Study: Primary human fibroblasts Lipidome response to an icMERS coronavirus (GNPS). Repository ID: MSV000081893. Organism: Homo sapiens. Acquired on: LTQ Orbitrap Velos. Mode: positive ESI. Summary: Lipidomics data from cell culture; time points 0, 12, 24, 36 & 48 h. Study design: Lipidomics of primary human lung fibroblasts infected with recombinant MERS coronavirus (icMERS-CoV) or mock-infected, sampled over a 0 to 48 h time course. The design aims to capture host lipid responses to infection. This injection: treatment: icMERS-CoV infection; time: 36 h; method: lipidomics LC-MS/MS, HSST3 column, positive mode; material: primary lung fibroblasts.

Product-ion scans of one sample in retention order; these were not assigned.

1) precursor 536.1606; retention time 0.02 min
Peak | M/Z | Relative intensity
1 | 147.0651 | 34
2 | 149.0445 | 491
3 | 167.0551 | 132
4 | 221.0835 | 94
5 | 223.0630 | 103
6 | 225.0426 | 36
7 | 239.0942 | 67
8 | 281.0505 | 614
9 | 299.0612 | 999
10 | 326.9644 | 51
11 | 341.0168 | 83
12 | 344.9754 | 199
13 | 359.0277 | 138
14 | 415.0356 | 436

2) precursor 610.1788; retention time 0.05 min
Peak | M/Z | Relative intensity
1 | 149.0445 | 177
2 | 167.0549 | 45
3 | 221.0837 | 259
4 | 225.0422 | 23
5 | 239.0942 | 156
6 | 266.9986 | 36
7 | 281.0506 | 130
8 | 285.0090 | 261
9 | 299.0611 | 216
10 | 344.9757 | 49
11 | 355.0691 | 999
12 | 400.9841 | 101
13 | 415.0356 | 101
14 | 418.9945 | 69

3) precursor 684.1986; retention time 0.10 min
Peak | M/Z | Relative intensity
1 | 149.0443 | 314
2 | 167.0548 | 101
3 | 221.0833 | 338
4 | 225.0419 | 324
5 | 239.0939 | 192
6 | 281.0502 | 113
7 | 285.0088 | 257
8 | 299.0607 | 175
9 | 341.0167 | 521
10 | 355.0684 | 534
11 | 359.0273 | 999
12 | 400.9838 | 90
13 | 418.9934 | 64
14 | 429.0871 | 208

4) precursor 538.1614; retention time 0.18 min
Peak | M/Z | Relative intensity
1 | 149.0443 | 761
2 | 151.0410 | 237
3 | 167.0548 | 222
4 | 223.0639 | 145
5 | 281.0503 | 437
6 | 282.0506 | 215
7 | 283.0476 | 588
8 | 299.0608 | 792
9 | 300.0612 | 352
10 | 301.0580 | 999
11 | 346.9731 | 281
12 | 361.0248 | 224
13 | 416.0357 | 132
14 | 417.0334 | 793

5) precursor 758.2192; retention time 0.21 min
Peak | M/Z | Relative intensity
1 | 149.0443 | 635
2 | 167.0547 | 172
3 | 221.0835 | 312
4 | 225.0420 | 319
5 | 239.0938 | 276
6 | 281.0500 | 554
7 | 285.0092 | 160
8 | 299.0609 | 999
9 | 341.0172 | 338
10 | 344.9755 | 176
11 | 355.0688 | 485
12 | 359.0272 | 737
13 | 415.0350 | 506
14 | 429.0876 | 141

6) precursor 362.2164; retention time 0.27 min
Peak | M/Z | Relative intensity
1 | 232.1353 | 330
2 | 285.0887 | 122
3 | 288.2109 | 105
4 | 299.2243 | 456
5 | 302.1212 | 114
6 | 315.1473 | 83
7 | 317.1669 | 449
8 | 318.0089 | 120
9 | 326.0172 | 78
10 | 327.2193 | 161
11 | 344.0414 | 533
12 | 345.1569 | 999
13 | 346.1106 | 78
14 | 362.2129 | 197

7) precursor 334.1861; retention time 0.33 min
Peak | M/Z | Relative intensity
1 | 97.1120 | 150
2 | 99.0581 | 95
3 | 109.0483 | 140
4 | 113.1244 | 147
5 | 167.0824 | 98
6 | 171.2001 | 108
7 | 183.1372 | 116
8 | 257.2208 | 97
9 | 271.1783 | 101
10 | 291.1350 | 104
11 | 292.2932 | 112
12 | 299.2556 | 133
13 | 316.3064 | 408
14 | 317.1631 | 999

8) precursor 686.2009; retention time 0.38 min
Peak | M/Z | Relative intensity
1 | 149.0441 | 583
2 | 221.0836 | 577
3 | 225.0417 | 366
4 | 239.0935 | 376
5 | 341.0164 | 444
6 | 342.0164 | 252
7 | 343.0144 | 510
8 | 355.0689 | 582
9 | 356.0684 | 330
10 | 357.0664 | 657
11 | 359.0275 | 993
12 | 360.0273 | 614
13 | 361.0249 | 999
14 | 431.0855 | 513

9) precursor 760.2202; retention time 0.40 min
Peak | M/Z | Relative intensity
1 | 149.0444 | 940
2 | 167.0547 | 270
3 | 221.0830 | 389
4 | 225.0421 | 490
5 | 281.0502 | 543
6 | 283.0478 | 309
7 | 299.0609 | 999
8 | 300.0611 | 319
9 | 301.0573 | 415
10 | 355.0690 | 280
11 | 359.0273 | 590
12 | 360.0278 | 257
13 | 361.0247 | 430
14 | 417.0335 | 344

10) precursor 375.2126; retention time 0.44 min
Peak | M/Z | Relative intensity
1 | 195.0989 | 190
2 | 243.0764 | 148
3 | 262.8149 | 135
4 | 267.2559 | 107
5 | 301.3264 | 164
6 | 313.2347 | 173
7 | 315.2094 | 291
8 | 317.1897 | 143
9 | 329.3752 | 204
10 | 331.2084 | 331
11 | 333.2122 | 162
12 | 340.2184 | 175
13 | 357.2657 | 999
14 | 358.2052 | 692

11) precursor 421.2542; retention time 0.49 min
Peak | M/Z | Relative intensity
1 | 141.1808 | 99
2 | 277.2549 | 180
3 | 333.3525 | 98
4 | 357.1667 | 135
5 | 361.1023 | 251
6 | 362.0978 | 130
7 | 375.4635 | 125
8 | 376.3837 | 402
9 | 377.1293 | 392
10 | 379.2582 | 159
11 | 385.2506 | 120
12 | 386.3393 | 127
13 | 403.3509 | 999
14 | 404.2116 | 502

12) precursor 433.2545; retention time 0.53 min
Peak | M/Z | Relative intensity
1 | 98.9839 | 999
2 | 208.9522 | 222
3 | 210.9489 | 257
4 | 212.9449 | 27
5 | 320.9185 | 47
6 | 322.9157 | 54

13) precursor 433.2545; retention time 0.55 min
Peak | M/Z | Relative intensity
1 | 208.9807 | 63
2 | 211.0046 | 124
3 | 318.9584 | 72
4 | 320.9239 | 999
5 | 322.0202 | 118
6 | 322.9229 | 735
7 | 324.0678 | 43
8 | 344.0911 | 51
9 | 345.0937 | 98
10 | 370.0116 | 74
11 | 373.2539 | 64
12 | 397.3403 | 65
13 | 415.1972 | 291
14 | 416.3543 | 183

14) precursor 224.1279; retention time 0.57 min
Peak | M/Z | Relative intensity
1 | 58.0122 | 98
2 | 122.0377 | 124
3 | 150.0522 | 248
4 | 164.0789 | 173
5 | 165.0676 | 613
6 | 166.0824 | 96
7 | 168.1887 | 122
8 | 177.1146 | 110
9 | 178.1432 | 179
10 | 182.1211 | 136
11 | 182.9590 | 101
12 | 196.1852 | 96
13 | 206.1254 | 999
14 | 207.2047 | 153

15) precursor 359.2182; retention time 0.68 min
Peak | M/Z | Relative intensity
1 | 225.0369 | 117
2 | 255.1396 | 139
3 | 269.0791 | 128
4 | 271.1376 | 242
5 | 274.9636 | 175
6 | 285.1937 | 247
7 | 287.1008 | 130
8 | 299.1441 | 395
9 | 302.3239 | 143
10 | 314.2057 | 131
11 | 315.0465 | 254
12 | 317.9546 | 159
13 | 341.2180 | 999
14 | 342.2404 | 655

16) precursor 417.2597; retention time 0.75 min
Peak | M/Z | Relative intensity
1 | 297.2058 | 134
2 | 329.1675 | 206
3 | 345.1581 | 150
4 | 355.0339 | 151
5 | 356.9306 | 390
6 | 357.9422 | 170
7 | 359.0745 | 143
8 | 371.2582 | 157
9 | 373.0222 | 317
10 | 381.9932 | 184
11 | 399.1874 | 999
12 | 400.1794 | 459
13 | 401.0740 | 208
14 | 408.3020 | 143

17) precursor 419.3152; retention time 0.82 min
Peak | M/Z | Relative intensity
1 | 85.1153 | 87
2 | 194.8453 | 84
3 | 275.2204 | 999
4 | 293.2157 | 326
5 | 334.9740 | 108
6 | 342.2422 | 80
7 | 355.3284 | 100
8 | 357.0765 | 139
9 | 359.0190 | 298
10 | 359.8744 | 99
11 | 378.7463 | 76
12 | 401.0052 | 465
13 | 401.7341 | 94
14 | 402.4447 | 193

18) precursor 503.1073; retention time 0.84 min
Peak | M/Z | Relative intensity
1 | 221.1383 | 255
2 | 281.0542 | 999
3 | 299.1350 | 96
4 | 341.1436 | 291
5 | 345.2231 | 85
6 | 411.3717 | 84
7 | 415.1916 | 433
8 | 441.2316 | 87
9 | 443.1528 | 213
10 | 459.2065 | 266
11 | 468.3075 | 136
12 | 485.2461 | 419
13 | 486.3025 | 294
14 | 503.1046 | 157

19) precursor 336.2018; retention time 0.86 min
Peak | M/Z | Relative intensity
1 | 113.0886 | 178
2 | 115.0981 | 133
3 | 116.0439 | 107
4 | 143.0569 | 136
5 | 169.1400 | 139
6 | 206.1023 | 119
7 | 266.1716 | 141
8 | 273.1707 | 156
9 | 276.0870 | 266
10 | 291.1632 | 227
11 | 292.1555 | 132
12 | 301.1436 | 223
13 | 318.1768 | 690
14 | 319.1348 | 999

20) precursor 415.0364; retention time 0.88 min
Peak | M/Z | Relative intensity
1 | 211.0900 | 107
2 | 237.1376 | 97
3 | 255.1888 | 106
4 | 267.2630 | 111
5 | 323.2073 | 100
6 | 326.2883 | 153
7 | 327.0393 | 488
8 | 355.1788 | 246
9 | 357.2130 | 164
10 | 369.3149 | 119
11 | 371.1641 | 220
12 | 387.0065 | 112
13 | 397.1215 | 999
14 | 398.3347 | 183

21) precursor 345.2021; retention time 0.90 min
Peak | M/Z | Relative intensity
1 | 123.1243 | 263
2 | 183.0759 | 147
3 | 255.1281 | 296
4 | 257.0560 | 179
5 | 271.1400 | 320
6 | 277.3041 | 126
7 | 282.1773 | 132
8 | 285.3038 | 381
9 | 288.3424 | 93
10 | 301.1441 | 268
11 | 302.1006 | 116
12 | 309.1106 | 106
13 | 327.2131 | 999
14 | 328.2274 | 979

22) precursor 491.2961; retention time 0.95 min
Peak | M/Z | Relative intensity
1 | 197.1680 | 135
2 | 304.0845 | 139
3 | 345.2548 | 243
4 | 403.2482 | 230
5 | 406.2426 | 130
6 | 406.9009 | 133
7 | 411.2209 | 199
8 | 428.2522 | 235
9 | 429.0849 | 229
10 | 433.4055 | 286
11 | 447.1851 | 291
12 | 447.9932 | 146
13 | 473.1496 | 999
14 | 474.1615 | 433

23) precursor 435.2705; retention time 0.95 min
Peak | M/Z | Relative intensity
1 | 94.8938 | 24
2 | 98.9839 | 999
3 | 162.1611 | 25
4 | 208.9526 | 53
5 | 210.9491 | 173
6 | 212.9464 | 52
7 | 225.0045 | 25
8 | 241.9292 | 26
9 | 317.3740 | 25
10 | 334.2066 | 26
11 | 406.6844 | 25

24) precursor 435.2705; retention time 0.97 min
Peak | M/Z | Relative intensity
1 | 210.9640 | 73
2 | 320.9860 | 432
3 | 322.9644 | 999
4 | 324.0351 | 238
5 | 324.9849 | 351
6 | 361.3195 | 98
7 | 363.2432 | 117
8 | 375.0627 | 101
9 | 376.1621 | 71
10 | 391.1173 | 98
11 | 399.3553 | 100
12 | 416.7778 | 180
13 | 417.4108 | 600
14 | 418.2778 | 76

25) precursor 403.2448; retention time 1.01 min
Peak | M/Z | Relative intensity
1 | 253.2421 | 128
2 | 255.1046 | 109
3 | 285.1478 | 85
4 | 329.3815 | 251
5 | 333.0161 | 77
6 | 343.1843 | 139
7 | 344.0558 | 161
8 | 345.2465 | 101
9 | 346.1661 | 191
10 | 347.2648 | 174
11 | 358.2251 | 119
12 | 366.3961 | 123
13 | 385.2413 | 999
14 | 386.2065 | 473

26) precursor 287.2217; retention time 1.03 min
Peak | M/Z | Relative intensity
1 | 137.0805 | 50
2 | 175.2043 | 72
3 | 177.1683 | 999
4 | 178.1606 | 69
5 | 189.2099 | 133
6 | 191.2269 | 54
7 | 199.2135 | 61
8 | 213.0376 | 72
9 | 214.9707 | 122
10 | 227.1717 | 58
11 | 241.1709 | 75
12 | 243.1953 | 119
13 | 269.2245 | 427
14 | 270.3201 | 283

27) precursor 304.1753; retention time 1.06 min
Peak | M/Z | Relative intensity
1 | 109.1348 | 116
2 | 185.2156 | 193
3 | 198.1190 | 84
4 | 215.2076 | 77
5 | 231.2909 | 97
6 | 245.1120 | 116
7 | 246.0940 | 82
8 | 247.2370 | 60
9 | 251.2559 | 79
10 | 260.0663 | 118
11 | 269.1791 | 69
12 | 281.2108 | 89
13 | 287.2160 | 999
14 | 304.1718 | 199

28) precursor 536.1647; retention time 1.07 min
Peak | M/Z | Relative intensity
1 | 147.0652 | 33
2 | 149.0444 | 518
3 | 167.0550 | 157
4 | 221.0835 | 102
5 | 223.0629 | 104
6 | 225.0423 | 35
7 | 239.0941 | 67
8 | 281.0504 | 606
9 | 299.0610 | 999
10 | 326.9645 | 49
11 | 341.0170 | 87
12 | 344.9753 | 208
13 | 359.0276 | 162
14 | 415.0354 | 475

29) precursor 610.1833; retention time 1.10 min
Peak | M/Z | Relative intensity
1 | 149.0444 | 159
2 | 167.0550 | 49
3 | 221.0835 | 238
4 | 239.0940 | 152
5 | 266.9983 | 32
6 | 281.0503 | 130
7 | 285.0089 | 267
8 | 299.0609 | 213
9 | 344.9755 | 46
10 | 355.0688 | 999
11 | 400.9835 | 102
12 | 415.0353 | 99
13 | 418.9943 | 80
14 | 489.0535 | 29

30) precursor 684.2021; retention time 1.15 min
Peak | M/Z | Relative intensity
1 | 149.0443 | 300
2 | 167.0550 | 80
3 | 221.0833 | 376
4 | 223.0632 | 66
5 | 225.0419 | 297
6 | 239.0941 | 206
7 | 281.0502 | 105
8 | 285.0090 | 194
9 | 299.0609 | 153
10 | 341.0168 | 510
11 | 355.0686 | 623
12 | 359.0273 | 999
13 | 400.9841 | 96
14 | 429.0873 | 397
